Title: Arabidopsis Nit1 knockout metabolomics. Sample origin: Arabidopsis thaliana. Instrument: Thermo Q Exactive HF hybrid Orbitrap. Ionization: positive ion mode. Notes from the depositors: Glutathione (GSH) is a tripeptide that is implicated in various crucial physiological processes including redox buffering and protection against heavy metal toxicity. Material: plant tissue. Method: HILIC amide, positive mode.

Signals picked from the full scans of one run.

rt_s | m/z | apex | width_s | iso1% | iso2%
343 | 241.204 | 5.6e5 | 2 | - | -
343 | 120.102 | 2.6e6 | 7 | 5 | -
343 | 414.140 | 1.6e6 | 2 | 20 | -
343 | 163.040 | 1.0e6 | 2 | - | -
343 | 516.181 | 7.4e5 | 3 | 26 | -
343 | 237.113 | 6.0e5 | 4 | 16 | -
343 | 114.066 | 5.7e5 | 3 | - | -
343 | 522.183 | 5.7e5 | 2 | 21 | -
344 | 118.065 | 1.9e6 | 6 | - | -
344 | 147.076 | 1.6e6 | 3 | - | -
344 | 454.229 | 7.7e5 | 3 | 21 | -
345 | 163.040 | 2.6e6 | 2 | - | -
345 | 398.203 | 7.5e5 | 3 | 20 | -
345 | 456.115 | 5.6e5 | 2 | - | -
345 | 616.086 | 3.0e6 | 3 | 27 | 18
345 | 114.037 | 2.9e6 | 3 | 4 | 3
345 | 457.208 | 2.3e6 | 6 | 23 | 7
345 | 422.061 | 1.6e6 | 3 | 13 | -
345 | 82.065 | 1.4e6 | 3 | - | -
345 | 87.026 | 1.1e6 | 3 | - | -
345 | 294.101 | 1.1e6 | 3 | 15 | -
345 | 504.157 | 1.1e6 | 3 | 20 | -
345 | 130.069 | 1.0e6 | 3 | - | -
345 | 309.083 | 9.2e5 | 3 | 15 | -
345 | 340.079 | 9.2e5 | 5 | - | -
345 | 178.036 | 8.0e5 | 4 | - | -
345 | 212.059 | 7.9e5 | 3 | - | -
345 | 81.022 | 7.5e5 | 3 | - | -
345 | 85.524 | 7.5e5 | 3 | - | -
345 | 272.113 | 4.3e6 | 3 | 16 | -
345 | 113.071 | 1.6e6 | 2 | - | -
345 | 160.076 | 1.3e6 | 3 | 5 | 22
345 | 370.082 | 5.4e5 | 3 | - | -
346 | 102.128 | 2.2e6 | 10 | - | -
347 | 118.065 | 1.9e6 | 4 | - | -
347 | 625.177 | 6.2e5 | 3 | 34 | -
347 | 137.027 | 3.2e6 | 9 | 7 | 6
347 | 366.176 | 2.3e6 | 3 | 15 | -
347 | 119.016 | 9.1e5 | 9 | - | -
347 | 133.080 | 6.5e5 | 3 | - | -
